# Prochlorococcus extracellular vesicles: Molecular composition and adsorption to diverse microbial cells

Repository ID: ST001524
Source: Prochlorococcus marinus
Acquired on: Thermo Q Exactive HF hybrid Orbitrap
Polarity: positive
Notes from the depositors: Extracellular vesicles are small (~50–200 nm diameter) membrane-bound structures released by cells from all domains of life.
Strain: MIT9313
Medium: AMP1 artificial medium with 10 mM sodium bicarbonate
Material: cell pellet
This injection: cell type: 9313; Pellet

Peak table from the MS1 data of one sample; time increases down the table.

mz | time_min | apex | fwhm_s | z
85.065 | 2.97 | 1.4e5 | 16 | -
90.055 | 2.97 | 6.8e4 | 13 | -
159.157 | 3.01 | 2.5e5 | 22 | -
273.167 | 3.01 | 9.2e4 | 51 | -
186.149 | 3.01 | 8.5e4 | 39 | -
85.065 | 3.03 | 1.0e5 | 10 | -
130.065 | 3.03 | 7.5e4 | 138 | -
141.547 | 3.03 | 6.6e4 | 75 | -
212.164 | 3.05 | 1.2e5 | 284 | -
239.175 | 3.05 | 1.0e5 | 52 | -
653.333 | 3.05 | 7.7e4 | 12 | -
319.055 | 3.06 | 1.6e5 | 306 | -
377.004 | 3.06 | 9.2e4 | 49 | -
224.080 | 3.06 | 7.6e4 | 18 | -
335.978 | 3.08 | 1.7e5 | 176 | -
404.032 | 3.08 | 8.3e4 | 222 | -
168.088 | 3.08 | 7.6e4 | 16 | -
145.097 | 3.11 | 2.2e5 | 282 | -
610.184 | 3.11 | 6.5e4 | 280 | -
300.092 | 3.13 | 1.4e5 | 36 | -
152.107 | 3.14 | 8.6e4 | 43 | -
120.066 | 3.17 | 1.7e5 | 23 | -
208.154 | 3.24 | 8.0e4 | 31 | -
299.101 | 3.25 | 3.8e5 | 36 | -
129.139 | 3.25 | 9.1e4 | 73 | -
97.040 | 3.29 | 2.2e5 | 16 | -
146.060 | 3.30 | 2.1e5 | 15 | -
160.902 | 3.30 | 1.2e5 | 19 | -
228.196 | 3.32 | 9.3e4 | 65 | -
153.063 | 3.32 | 8.6e4 | 16 | -
131.060 | 3.45 | 8.3e4 | 15 | -
161.092 | 3.46 | 1.3e5 | 24 | -
172.087 | 3.51 | 1.2e5 | 12 | -
144.066 | 3.51 | 9.6e4 | 24 | -
154.123 | 3.54 | 7.9e4 | 47 | -
269.111 | 3.56 | 7.3e4 | 34 | -
170.092 | 3.57 | 3.7e5 | 31 | -
167.093 | 3.59 | 7.6e5 | 25 | -
148.097 | 3.59 | 3.3e5 | 207 | -
144.081 | 3.67 | 9.5e4 | 13 | -
112.062 | 3.67 | 8.5e4 | 21 | -
353.936 | 3.75 | 5.4e5 | 219 | -
223.977 | 3.75 | 9.6e4 | 221 | -
167.079 | 3.76 | 2.2e5 | 17 | -
165.077 | 3.76 | 1.4e5 | 113 | -
290.884 | 3.76 | 1.0e5 | 11 | -
314.181 | 3.76 | 7.5e4 | 12 | -
139.075 | 3.76 | 7.3e4 | 120 | -
197.103 | 3.81 | 7.3e4 | 112 | -
118.062 | 3.86 | 8.5e4 | 20 | -
150.112 | 3.88 | 5.7e5 | 15 | -
139.050 | 3.88 | 9.2e4 | 73 | -
150.077 | 3.94 | 6.6e4 | 58 | -
208.181 | 3.96 | 7.1e4 | 77 | -
182.173 | 3.96 | 6.6e4 | 224 | -
229.155 | 3.97 | 8.8e4 | 39 | -
121.040 | 4.00 | 9.4e4 | 34 | -
127.062 | 4.04 | 2.4e5 | 224 | -
209.165 | 4.04 | 7.6e4 | 262 | -
124.039 | 4.16 | 2.3e5 | 23 | -
270.155 | 4.20 | 1.2e5 | 13 | -
253.128 | 4.21 | 1.4e5 | 14 | -
260.054 | 4.26 | 3.0e5 | 15 | -
224.059 | 4.26 | 2.2e5 | 19 | -
283.151 | 4.26 | 7.7e4 | 17 | -
407.375 | 4.31 | 7.5e4 | 18 | -
246.041 | 4.34 | 7.0e4 | 20 | -
338.342 | 4.35 | 2.4e5 | 277 | -
188.165 | 4.35 | 1.2e5 | 7 | -
252.109 | 4.37 | 5.3e5 | 21 | -
315.301 | 4.37 | 1.0e5 | 7 | -
186.222 | 4.39 | 2.1e5 | 12 | -
112.062 | 4.39 | 8.0e4 | 14 | -
215.139 | 4.40 | 8.2e4 | 59 | -
181.127 | 4.42 | 1.2e5 | 8 | -
107.061 | 4.42 | 7.2e4 | 84 | -
452.395 | 4.43 | 1.0e5 | 144 | -
463.163 | 4.45 | 1.0e5 | 50 | -
251.173 | 4.45 | 8.2e4 | 134 | -
408.368 | 4.45 | 7.9e4 | 188 | -
267.226 | 4.45 | 7.4e4 | 262 | -
204.124 | 4.45 | 6.6e4 | 91 | -
168.946 | 4.47 | 2.7e5 | 8 | -
185.115 | 4.47 | 1.6e5 | 32 | -
163.133 | 4.47 | 1.5e5 | 157 | -
215.125 | 4.47 | 1.1e5 | 41 | -
184.920 | 4.47 | 9.5e4 | 29 | -
80.948 | 4.47 | 8.7e4 | 25 | -
169.072 | 4.48 | 8.3e4 | 270 | -
199.080 | 4.48 | 7.6e4 | 15 | -
233.142 | 4.50 | 2.3e5 | 11 | -
235.138 | 4.51 | 8.5e4 | 12 | -
198.185 | 4.53 | 9.9e4 | 224 | -
194.067 | 4.58 | 1.3e5 | 24 | -
117.103 | 4.59 | 8.1e4 | 11 | -
167.154 | 4.64 | 1.6e5 | 297 | -
223.181 | 4.64 | 7.3e4 | 278 | -
196.145 | 4.64 | 6.8e4 | 264 | -
250.892 | 4.66 | 1.3e5 | 63 | -
167.118 | 4.66 | 6.6e4 | 135 | -
144.138 | 4.67 | 6.1e5 | 13 | 1
391.285 | 4.67 | 7.4e4 | 95 | -
277.111 | 4.69 | 2.7e5 | 33 | -
225.197 | 4.69 | 1.3e5 | 70 | -
337.161 | 4.70 | 4.5e5 | 26 | 1
242.223 | 4.70 | 3.8e5 | 113 | -
186.076 | 4.70 | 1.5e5 | 38 | -
340.882 | 4.70 | 1.0e5 | 69 | -
416.214 | 4.72 | 8.1e4 | 42 | -
138.055 | 4.75 | 2.8e5 | 35 | -
394.353 | 4.75 | 1.2e5 | 219 | -
298.089 | 4.77 | 3.0e5 | 34 | -
352.321 | 4.77 | 6.9e4 | 174 | -
209.102 | 4.78 | 1.1e5 | 24 | -
144.066 | 4.78 | 8.0e4 | 30 | -
234.918 | 4.83 | 3.5e5 | 73 | -
231.084 | 4.83 | 8.9e4 | 15 | -
192.138 | 4.83 | 8.0e4 | 288 | -
482.405 | 4.83 | 6.7e4 | 205 | -
239.212 | 4.85 | 8.6e4 | 15 | -
587.453 | 4.93 | 1.6e5 | 132 | -
438.379 | 4.93 | 1.2e5 | 185 | -
120.102 | 4.96 | 1.6e5 | 10 | -
449.147 | 5.00 | 2.9e5 | 129 | -
139.062 | 5.02 | 8.2e4 | 23 | -
383.153 | 5.07 | 7.0e5 | 31 | 1
531.201 | 5.07 | 3.4e5 | 154 | 1
405.135 | 5.07 | 1.2e5 | 31 | -
150.107 | 5.07 | 9.8e4 | 31 | -
274.910 | 5.16 | 3.2e5 | 12 | -
415.212 | 5.16 | 8.5e4 | 277 | -
285.030 | 5.16 | 7.4e4 | 75 | -
373.093 | 5.18 | 1.3e5 | 169 | -
268.104 | 5.24 | 1.4e5 | 22 | -
255.207 | 5.24 | 1.3e5 | 19 | -
251.991 | 5.24 | 7.5e4 | 209 | -
313.996 | 5.26 | 3.8e5 | 252 | -
336.326 | 5.36 | 8.9e4 | 242 | -
180.102 | 5.37 | 8.2e4 | 234 | -
292.014 | 5.39 | 6.5e5 | 253 | -
134.118 | 5.39 | 1.1e5 | 23 | -
268.014 | 5.40 | 3.7e5 | 258 | -
447.095 | 5.40 | 2.1e5 | 17 | -
306.030 | 5.40 | 7.1e4 | 220 | -
208.083 | 5.40 | 7.0e4 | 17 | -
386.042 | 5.42 | 5.4e5 | 15 | -
177.088 | 5.42 | 3.3e5 | 16 | -
258.170 | 5.42 | 3.0e5 | 24 | 1
119.035 | 5.42 | 1.4e5 | 16 | -
521.097 | 5.42 | 1.2e5 | 12 | -
347.150 | 5.42 | 1.2e5 | 16 | -
160.062 | 5.44 | 1.3e5 | 15 | -
582.402 | 5.44 | 7.9e4 | 14 | -
116.107 | 5.51 | 3.0e5 | 14 | -
186.185 | 5.51 | 7.0e4 | 34 | -
105.043 | 5.53 | 2.6e5 | 7 | -
178.072 | 5.55 | 1.0e5 | 25 | -
526.149 | 5.55 | 6.6e4 | 17 | -
141.085 | 5.59 | 8.0e4 | 10 | -
220.170 | 5.69 | 9.6e4 | 283 | -
391.094 | 5.78 | 6.6e5 | 127 | -
452.147 | 5.78 | 1.5e5 | 125 | -
175.108 | 5.86 | 8.4e4 | 92 | -
367.094 | 5.94 | 1.8e5 | 194 | -
245.186 | 5.94 | 1.5e5 | 290 | -
221.128 | 5.94 | 1.3e5 | 173 | -
184.920 | 5.94 | 1.1e5 | 10 | -
220.119 | 5.94 | 9.8e4 | 99 | -
152.057 | 5.96 | 1.4e5 | 22 | -
181.059 | 5.99 | 3.5e5 | 20 | -
259.091 | 5.99 | 8.9e4 | 16 | -
197.080 | 6.04 | 2.4e5 | 19 | -
194.067 | 6.04 | 1.8e5 | 23 | -
172.170 | 6.04 | 1.3e5 | 21 | -
406.343 | 6.04 | 8.6e4 | 269 | -
234.039 | 6.04 | 7.9e4 | 19 | -
413.140 | 6.07 | 7.7e4 | 15 | -
314.092 | 6.12 | 1.0e5 | 28 | -
244.210 | 6.12 | 9.0e4 | 263 | -
181.170 | 6.18 | 4.6e5 | 455 | -
201.160 | 6.18 | 1.4e5 | 35 | -
160.133 | 6.18 | 1.4e5 | 23 | -
186.168 | 6.20 | 1.1e5 | 28 | -
162.076 | 6.23 | 2.5e5 | 78 | -
144.066 | 6.26 | 7.4e4 | 88 | -
134.118 | 6.30 | 4.2e5 | 16 | -
195.186 | 6.30 | 9.5e4 | 134 | -
400.244 | 6.30 | 9.0e4 | 281 | -
339.345 | 6.30 | 7.2e4 | 230 | -
208.170 | 6.30 | 7.0e4 | 259 | -
149.024 | 6.30 | 6.6e4 | 249 | -
98.097 | 6.33 | 1.0e5 | 16 | -
270.279 | 6.39 | 1.1e5 | 276 | -
168.069 | 6.41 | 6.1e5 | 30 | -
355.934 | 6.41 | 2.3e5 | 219 | -
265.189 | 6.41 | 1.7e5 | 254 | -
227.103 | 6.41 | 1.5e5 | 40 | -
245.201 | 6.41 | 1.5e5 | 276 | -
190.051 | 6.41 | 1.4e5 | 44 | -
252.207 | 6.41 | 9.6e4 | 279 | -
